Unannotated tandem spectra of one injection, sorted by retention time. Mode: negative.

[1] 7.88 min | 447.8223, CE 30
[280.2367, 1000] [279.2333, 249] [280.3523, 22] [185.0225, 19] [280.3376, 17]
[110.9846, 11]

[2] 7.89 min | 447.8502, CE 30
[280.2365, 1000] [279.2332, 243] [185.0220, 18] [280.3369, 15]

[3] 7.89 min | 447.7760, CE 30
[280.2367, 1000] [279.2333, 260] [185.0220, 20] [280.3366, 19] [110.9851, 13]
[279.3392, 12]

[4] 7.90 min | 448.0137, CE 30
[280.2367, 1000] [279.2333, 227] [185.0219, 20] [110.9850, 10] [280.3369, 10]

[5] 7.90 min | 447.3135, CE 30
[279.2336, 1000] [279.3026, 35] [185.0223, 33] [279.3226, 20] [110.9849, 17]
[279.3425, 16] [261.2224, 16] [279.2817, 14] [167.0114, 14]

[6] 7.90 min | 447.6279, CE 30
[279.2333, 1000] [280.2355, 31] [185.0224, 18] [110.9850, 11]

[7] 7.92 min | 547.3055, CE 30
[379.2862, 1000] [178.8846, 261] [164.9047, 239] [193.9078, 230] [194.9153, 169]
[167.0110, 103] [210.9102, 92] [266.9361, 86] [250.9418, 73] [347.2603, 72]

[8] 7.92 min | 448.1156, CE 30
[280.2366, 1000] [279.2333, 228] [185.0221, 20] [110.9852, 12]

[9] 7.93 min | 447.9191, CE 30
[280.2367, 1000] [279.2335, 223] [185.0224, 22] [280.3369, 12]

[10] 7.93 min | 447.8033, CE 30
[280.2366, 1000] [279.2331, 263] [280.3523, 24] [185.0222, 20] [280.3394, 20]
[262.2252, 10]

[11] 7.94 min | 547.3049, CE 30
[379.2857, 1000] [193.9079, 274] [178.8839, 260] [164.9047, 225] [194.9152, 172]
[210.9106, 120] [167.0112, 100] [178.9208, 96] [266.9373, 92] [250.9413, 85]

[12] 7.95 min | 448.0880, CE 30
[280.2367, 1000] [279.2332, 217] [185.0224, 18] [110.9848, 13] [280.3365, 11]

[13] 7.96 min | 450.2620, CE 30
[280.2373, 1000] [282.2422, 721] [281.2391, 497] [279.2324, 125] [281.0999, 32]

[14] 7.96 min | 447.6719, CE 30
[279.2331, 1000] [280.2362, 139] [185.0226, 24] [110.9850, 13] [279.3335, 13]

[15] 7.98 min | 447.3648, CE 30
[279.2334, 1000] [185.0224, 27] [279.3027, 22] [110.9849, 15] [167.0112, 13]
[279.3419, 13] [261.2230, 11] [279.3234, 11]

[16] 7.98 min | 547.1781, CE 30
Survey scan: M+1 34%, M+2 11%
[379.2858, 1000] [193.9076, 300] [178.8842, 288] [164.9049, 283] [194.9156, 219]
[547.1787, 167] [167.0116, 126] [210.9106, 118] [266.9370, 90] [347.2606, 88]

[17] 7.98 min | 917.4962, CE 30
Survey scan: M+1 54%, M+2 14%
[447.2525, 1000] [279.2334, 678] [917.4941, 563] [185.0242, 28] [856.0279, 24]
[447.8154, 21] [447.3602, 21] [447.3912, 17] [448.1778, 16] [447.7108, 15]

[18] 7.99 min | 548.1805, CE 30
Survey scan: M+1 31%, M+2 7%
[380.2901, 1000] [194.9127, 339] [193.9075, 325] [178.8837, 315] [548.1805, 287]
[164.9046, 240] [167.0111, 190] [379.2858, 174] [165.9051, 160] [210.9099, 139]

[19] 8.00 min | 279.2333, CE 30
[279.2315, 1000]

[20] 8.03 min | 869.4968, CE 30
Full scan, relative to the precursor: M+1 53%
[447.2525, 1000] [279.2333, 590] [421.2368, 540] [185.0224, 389] [253.2178, 235]
[279.3436, 19] [421.3668, 19] [447.3738, 14] [447.4034, 11] [447.6888, 11]

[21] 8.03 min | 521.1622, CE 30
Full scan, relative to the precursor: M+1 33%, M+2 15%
[164.9039, 1000] [193.9077, 884] [178.8831, 725] [250.9430, 650] [178.9203, 410]
[194.9154, 380] [210.9100, 264] [249.9358, 229] [248.9262, 226] [266.9375, 218]

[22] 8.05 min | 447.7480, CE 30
[280.2366, 1000] [279.2332, 365] [167.0112, 36] [185.0217, 26] [280.3343, 25]
[280.3506, 25] [110.9851, 19] [279.3378, 15] [280.3164, 10]

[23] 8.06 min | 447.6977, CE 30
[279.2334, 1000] [280.2365, 513] [167.0115, 46] [279.3395, 38] [185.0223, 31]
[110.9853, 23] [279.3161, 17] [261.2229, 13]

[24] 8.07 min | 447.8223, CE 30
[280.2366, 1000] [279.2332, 227] [167.0111, 52] [280.3509, 24] [280.3365, 21]
[185.0221, 19] [110.9850, 18] [262.2260, 11]

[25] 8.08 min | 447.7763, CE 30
[280.2367, 1000] [279.2334, 258] [167.0113, 54] [280.3439, 46] [110.9848, 27]
[185.0226, 18]

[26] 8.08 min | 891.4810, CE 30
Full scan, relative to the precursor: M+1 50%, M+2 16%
[447.2534, 1000] [891.4794, 629] [421.2372, 582] [185.0221, 360] [279.2337, 332]
[253.2175, 180] [421.3744, 33] [723.4614, 25]

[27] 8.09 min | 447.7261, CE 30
[280.2365, 1000] [279.2334, 688] [167.0114, 60] [185.0219, 32] [280.3510, 30]
[279.3437, 25] [280.3286, 24] [110.9853, 22] [279.3260, 20] [262.2238, 11]

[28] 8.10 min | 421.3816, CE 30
[185.0220, 1000] [110.9849, 433] [167.0113, 97] [152.9953, 86] [253.2178, 76]
[185.1142, 13] [185.1043, 11]

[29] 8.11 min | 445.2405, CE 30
[277.2174, 1000] [361.1527, 623] [429.2166, 275] [360.1581, 80] [167.0103, 54]

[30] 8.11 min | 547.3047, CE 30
[379.2857, 1000] [193.9077, 940] [164.9054, 807] [194.9155, 595] [178.8839, 241]
[110.9851, 168] [249.9344, 167] [167.0108, 165] [250.9421, 163] [178.9197, 158]

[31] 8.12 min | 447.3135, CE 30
[279.2334, 1000] [167.0112, 68] [110.9849, 33] [185.0223, 21]

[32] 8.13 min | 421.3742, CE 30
[185.0221, 1000] [110.9849, 415] [167.0114, 124] [253.2180, 85] [152.9957, 80]
[185.1140, 14] [185.1045, 13]

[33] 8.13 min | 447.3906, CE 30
[279.2334, 1000] [167.0113, 65] [110.9851, 25] [185.0222, 18] [279.3488, 12]

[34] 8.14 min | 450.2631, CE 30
[280.2360, 1000] [282.2436, 807] [281.2395, 374] [279.2340, 120] [167.0114, 91]

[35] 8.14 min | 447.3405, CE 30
[279.2334, 1000] [167.0113, 65] [110.9849, 29] [185.0224, 19] [279.3488, 12]

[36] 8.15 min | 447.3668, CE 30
[279.2335, 1000] [167.0112, 64] [110.9848, 27] [185.0224, 18] [279.3492, 12]

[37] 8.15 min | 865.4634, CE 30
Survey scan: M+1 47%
[421.2372, 1000] [865.4604, 390] [253.2193, 269] [185.0217, 266] [167.0131, 45]

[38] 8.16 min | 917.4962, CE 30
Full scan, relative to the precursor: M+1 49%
[447.2523, 1000] [917.4930, 361] [279.2332, 248] [447.3919, 25] [279.7666, 18]
[447.8651, 16] [167.0106, 15] [447.3745, 12]

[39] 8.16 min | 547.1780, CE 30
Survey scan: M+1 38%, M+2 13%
[193.9077, 1000] [379.2857, 806] [164.9048, 795] [194.9155, 642] [547.1786, 380]
[178.8837, 258] [250.9423, 205] [529.1664, 200] [178.9212, 191] [167.0113, 181]

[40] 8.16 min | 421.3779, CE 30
[185.0220, 1000] [110.9850, 394] [167.0114, 138] [253.2182, 91] [152.9955, 80]
[185.0955, 16] [185.1148, 14] [185.1040, 12]

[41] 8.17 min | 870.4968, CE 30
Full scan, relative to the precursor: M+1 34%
[421.2364, 1000] [448.2560, 953] [447.2530, 817] [422.2402, 711] [279.2336, 345]
[185.0221, 341] [280.2362, 229] [253.2176, 172] [254.2199, 80] [186.0262, 68]

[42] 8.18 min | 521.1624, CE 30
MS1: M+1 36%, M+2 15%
[164.9047, 1000] [193.9082, 683] [194.9148, 447] [250.9418, 430] [178.9212, 282]
[521.1618, 188] [266.9363, 166] [249.9340, 138] [236.9261, 134] [248.9276, 134]

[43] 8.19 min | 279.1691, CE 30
[228.6892, 1000]

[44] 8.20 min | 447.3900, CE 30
[279.2334, 1000] [167.0114, 67] [110.9847, 28] [185.0215, 15] [279.3505, 14]
[261.2230, 10]

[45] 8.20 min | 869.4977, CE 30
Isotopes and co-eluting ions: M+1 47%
[447.2529, 1000] [421.2364, 614] [279.2330, 367] [185.0221, 183] [253.2178, 131]
[167.0120, 22] [447.4103, 14] [447.3913, 13]

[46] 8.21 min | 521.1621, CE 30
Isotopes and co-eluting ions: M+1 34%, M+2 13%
[193.9079, 1000] [164.9051, 981] [194.9144, 558] [250.9421, 276] [178.9211, 209]
[248.9279, 195] [249.9346, 184] [236.9271, 177] [521.1631, 170] [163.8980, 162]

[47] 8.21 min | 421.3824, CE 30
[185.0220, 1000] [110.9848, 420] [167.0115, 165] [253.2174, 100] [152.9957, 81]
[185.0951, 15] [185.1240, 13] [185.1046, 12] [185.1139, 11]

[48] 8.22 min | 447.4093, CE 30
[279.2333, 1000] [167.0114, 69] [110.9851, 24] [185.0226, 17]

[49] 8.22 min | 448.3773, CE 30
[280.2367, 1000] [279.2331, 216] [167.0111, 62] [110.9852, 26] [280.3503, 22]
[280.3283, 20] [185.0223, 17] [280.3401, 13] [168.0152, 13] [262.2270, 12]

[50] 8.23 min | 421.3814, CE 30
[185.0222, 1000] [110.9850, 486] [167.0115, 173] [253.2178, 97] [152.9953, 94]
[185.0930, 18] [185.1988, 17] [184.8817, 15] [185.2140, 14] [185.8850, 14]

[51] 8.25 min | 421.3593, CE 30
[185.0219, 1000] [110.9849, 390] [167.0113, 150] [253.2180, 89] [152.9957, 85]
[185.1141, 20] [110.9576, 14] [185.1042, 12] [185.0947, 11]

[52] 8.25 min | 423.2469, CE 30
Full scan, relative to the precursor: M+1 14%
[255.2332, 1000] [187.0264, 66] [185.0216, 57] [110.9849, 52] [186.0247, 43]
[167.0114, 39] [112.9891, 31] [152.9952, 19] [169.0156, 17] [253.2180, 15]

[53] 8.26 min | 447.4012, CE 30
[279.2334, 1000] [167.0114, 70] [110.9849, 31] [185.0224, 20] [279.3505, 16]
[279.3326, 10]

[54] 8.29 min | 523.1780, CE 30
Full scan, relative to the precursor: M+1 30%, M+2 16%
[164.9048, 1000] [193.9068, 815] [178.8842, 773] [210.9104, 694] [523.1776, 642]
[194.9148, 596] [267.9423, 568] [252.9234, 543] [236.9264, 457] [110.9837, 301]

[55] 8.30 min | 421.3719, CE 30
[185.0221, 1000] [110.9852, 400] [167.0112, 167] [253.2174, 106] [152.9954, 102]
[111.0515, 14] [185.1042, 12] [185.1133, 12] [185.0951, 11]

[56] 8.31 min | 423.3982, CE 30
[255.2332, 1000] [185.0225, 15] [110.9849, 12]

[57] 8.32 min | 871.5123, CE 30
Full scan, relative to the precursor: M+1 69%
[447.2525, 1000] [423.2524, 824] [255.2331, 570] [279.2330, 377] [185.0224, 112]
[424.2574, 74]

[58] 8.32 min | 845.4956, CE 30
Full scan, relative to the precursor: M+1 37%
[421.2376, 1000] [423.2515, 896] [255.2337, 808] [253.2173, 331] [185.0228, 286]
[191.8436, 23]

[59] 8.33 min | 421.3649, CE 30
[185.0221, 1000] [110.9850, 485] [167.0113, 144] [253.2181, 110] [152.9954, 108]
[185.0932, 19] [184.8820, 16] [186.2037, 15] [185.2141, 14] [185.2339, 14]

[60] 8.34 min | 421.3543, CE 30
[185.0220, 1000] [110.9848, 435] [167.0113, 160] [253.2188, 83] [152.9959, 83]
[185.1042, 15] [185.0949, 12] [185.1134, 10]

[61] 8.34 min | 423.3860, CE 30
[255.2333, 1000] [185.0222, 18]

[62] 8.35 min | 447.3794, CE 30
[279.2333, 1000] [167.0114, 61] [279.3376, 53] [110.9851, 26] [185.0223, 18]

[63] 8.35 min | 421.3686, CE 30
[185.0222, 1000] [110.9849, 493] [167.0116, 225] [253.2181, 112] [152.9953, 91]
[185.1929, 32] [185.8289, 26] [185.0935, 18] [184.8822, 15] [185.8848, 15]

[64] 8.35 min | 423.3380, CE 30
[255.2333, 1000] [185.0224, 15]

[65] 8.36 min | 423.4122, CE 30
[255.2332, 1000] [185.0220, 16]

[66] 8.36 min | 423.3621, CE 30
[255.2333, 1000] [185.0220, 17] [110.9852, 10]

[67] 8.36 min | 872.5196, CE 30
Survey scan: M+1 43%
[130.9443, 1000] [448.2571, 441] [100.9335, 364] [424.2541, 293] [447.2536, 275]
[423.2524, 221] [256.2374, 190] [255.2335, 188] [279.2363, 182] [126.0453, 56]

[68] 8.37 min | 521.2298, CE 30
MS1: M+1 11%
[255.2333, 1000] [164.9046, 68] [193.9093, 47] [423.2480, 34] [250.9425, 34]
[167.0097, 30] [191.9146, 28]

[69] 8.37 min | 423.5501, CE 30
[255.2332, 1000] [185.0222, 16]

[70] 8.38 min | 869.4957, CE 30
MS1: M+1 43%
[423.2522, 1000] [255.2330, 756] [869.4957, 514] [701.4736, 40] [421.2383, 39]
[319.0024, 32] [447.2527, 28] [423.3727, 25] [423.8517, 25] [279.2382, 21]

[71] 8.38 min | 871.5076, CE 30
[447.2538, 1000] [423.2523, 861] [255.2327, 579] [279.2347, 311] [871.4995, 233]
[424.2574, 224] [256.2376, 104] [425.2606, 104] [128.9498, 48] [423.8058, 33]

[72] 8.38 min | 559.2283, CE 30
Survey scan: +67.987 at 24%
[255.2333, 1000] [423.2516, 171] [337.5054, 24]

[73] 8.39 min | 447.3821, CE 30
[279.2332, 1000] [167.0114, 81] [279.3317, 35] [110.9854, 24] [185.0225, 23]

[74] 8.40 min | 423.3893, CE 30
[255.2332, 1000] [185.0222, 14]

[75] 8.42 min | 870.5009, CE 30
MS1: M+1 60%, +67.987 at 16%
[870.5013, 1000] [423.2520, 604] [424.2580, 566] [256.2349, 552] [255.2333, 551]
[317.1333, 47]

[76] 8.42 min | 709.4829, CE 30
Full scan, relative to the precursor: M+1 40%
[279.2329, 1000] [709.4818, 34]

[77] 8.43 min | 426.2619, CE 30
[258.2406, 1000] [257.2408, 807] [256.2377, 535] [255.2304, 252] [366.2469, 173]

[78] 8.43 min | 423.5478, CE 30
[255.2332, 1000] [185.0222, 15] [110.9853, 11]

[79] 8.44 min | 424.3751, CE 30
[256.2366, 1000] [255.2330, 251] [185.0217, 19]

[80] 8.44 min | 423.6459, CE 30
[255.2332, 1000] [256.2366, 71] [255.3201, 12]

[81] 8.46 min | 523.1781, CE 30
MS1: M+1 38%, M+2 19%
[178.8837, 1000] [193.9081, 906] [164.9050, 864] [194.9151, 601] [267.9448, 364]
[255.2325, 360] [523.1802, 344] [210.9119, 290] [266.9362, 262] [249.9348, 257]

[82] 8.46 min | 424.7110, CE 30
[256.2360, 1000] [257.2391, 584] [255.2329, 569]

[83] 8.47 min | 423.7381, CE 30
[256.2366, 1000] [255.2331, 479] [256.3213, 22] [185.0199, 16] [255.3232, 15]
[152.9956, 14]

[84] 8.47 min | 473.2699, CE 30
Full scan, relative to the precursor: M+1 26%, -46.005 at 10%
[305.2492, 1000] [185.0231, 58] [158.7000, 18]

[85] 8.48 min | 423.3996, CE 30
[255.2332, 1000] [185.0221, 16]

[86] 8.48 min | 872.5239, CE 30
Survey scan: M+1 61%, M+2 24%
[130.9437, 1000] [100.9333, 401] [447.2490, 46] [256.2364, 45] [423.2462, 38]
[870.7762, 16] [428.1384, 15]

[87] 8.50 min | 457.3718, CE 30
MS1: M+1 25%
[385.3157, 1000] [457.3719, 502] [313.2545, 161] [121.1947, 57]

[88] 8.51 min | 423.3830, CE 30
[255.2332, 1000] [185.0223, 12]

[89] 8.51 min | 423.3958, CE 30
[255.2333, 1000] [185.0224, 16]

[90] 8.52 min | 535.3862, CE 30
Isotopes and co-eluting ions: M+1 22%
[255.2381, 1000]

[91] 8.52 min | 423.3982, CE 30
[255.2332, 1000] [185.0222, 16] [167.0112, 13] [110.9848, 10]

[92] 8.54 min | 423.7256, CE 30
[255.2333, 1000] [256.2368, 885] [185.0224, 54] [167.0101, 32] [110.9851, 18]
[255.3117, 11]

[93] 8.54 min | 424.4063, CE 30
[256.2367, 1000] [255.2330, 261] [185.0224, 17] [167.0114, 15] [110.9848, 12]
[256.3228, 11]

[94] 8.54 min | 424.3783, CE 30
[256.2368, 1000] [255.2334, 272] [110.9852, 19] [185.0207, 16] [167.0118, 16]
[256.3228, 13]

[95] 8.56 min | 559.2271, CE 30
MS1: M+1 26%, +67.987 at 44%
[255.2333, 1000] [423.2518, 354] [277.2194, 47] [185.0226, 33]

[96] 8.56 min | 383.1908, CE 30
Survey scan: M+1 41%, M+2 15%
[116.9281, 1000] [100.9330, 206]

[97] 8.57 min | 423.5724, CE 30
[255.2332, 1000] [167.0114, 29] [110.9851, 17] [185.0224, 13]

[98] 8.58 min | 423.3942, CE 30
[255.2332, 1000] [167.0112, 40] [110.9852, 19] [185.0224, 16]

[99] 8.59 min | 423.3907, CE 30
[255.2331, 1000] [167.0113, 44] [110.9853, 20] [185.0223, 12]

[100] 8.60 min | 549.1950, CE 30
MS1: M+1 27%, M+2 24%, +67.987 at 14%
[255.2334, 1000] [341.0486, 806] [423.2517, 789] [164.9078, 745] [549.1877, 551]
[193.9095, 394] [194.9145, 371]

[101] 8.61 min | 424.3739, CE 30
[256.2367, 1000] [255.2330, 243] [167.0110, 56] [110.9852, 21] [168.0140, 17]
[185.0219, 14] [256.3206, 12]

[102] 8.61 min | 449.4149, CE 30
[281.2490, 1000] [281.3493, 23] [185.0223, 15]

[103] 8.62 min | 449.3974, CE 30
[281.2490, 1000] [185.0223, 17] [281.3497, 16]

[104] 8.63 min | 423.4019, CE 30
[255.2332, 1000] [167.0114, 50] [110.9851, 21] [185.0224, 16]

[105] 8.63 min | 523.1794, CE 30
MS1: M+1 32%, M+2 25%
[164.9050, 1000] [523.1772, 778] [193.9093, 601] [194.9146, 590] [255.2322, 395]
[163.8970, 372] [267.9420, 279] [178.8843, 265] [355.1617, 222] [287.1514, 208]

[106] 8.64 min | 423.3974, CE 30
[255.2332, 1000] [167.0110, 52] [110.9852, 25] [185.0224, 18]

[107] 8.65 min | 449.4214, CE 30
[281.2489, 1000] [185.0223, 17] [281.3499, 10]

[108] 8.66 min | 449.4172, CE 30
[281.2489, 1000] [185.0220, 15]

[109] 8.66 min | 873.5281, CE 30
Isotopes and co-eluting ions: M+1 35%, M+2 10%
[423.2525, 1000] [449.2682, 806] [281.2484, 521] [130.9444, 463] [255.2328, 406]
[100.9333, 234] [131.9449, 112] [185.0206, 47]

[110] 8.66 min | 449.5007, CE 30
[281.2491, 1000] [185.0221, 14] [281.3494, 11]

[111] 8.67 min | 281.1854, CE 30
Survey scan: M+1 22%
[261.3521, 1000]

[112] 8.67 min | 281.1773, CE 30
[195.8395, 1000]

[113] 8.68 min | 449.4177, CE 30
[281.2489, 1000] [185.0223, 19]

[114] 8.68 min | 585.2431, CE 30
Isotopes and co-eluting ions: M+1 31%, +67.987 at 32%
[281.2488, 1000] [449.2675, 323]

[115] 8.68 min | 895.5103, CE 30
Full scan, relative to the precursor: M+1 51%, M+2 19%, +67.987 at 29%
[895.5096, 1000] [449.2696, 827] [423.2531, 791] [281.2503, 455] [255.2325, 444]

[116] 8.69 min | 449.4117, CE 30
[281.2490, 1000] [185.0221, 16] [281.3488, 10]

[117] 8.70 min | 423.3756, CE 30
[255.2331, 1000] [167.0111, 65] [110.9849, 24] [185.0221, 17]

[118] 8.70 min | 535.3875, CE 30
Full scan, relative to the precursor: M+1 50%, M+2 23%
[489.3804, 1000] [255.2278, 601]

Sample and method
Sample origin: Ipomoea batatas
MS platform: Shimadzu LCMS-9030
Material: leaves
Method: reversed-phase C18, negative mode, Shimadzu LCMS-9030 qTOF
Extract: 80% methanol
Strain: Bellevue
This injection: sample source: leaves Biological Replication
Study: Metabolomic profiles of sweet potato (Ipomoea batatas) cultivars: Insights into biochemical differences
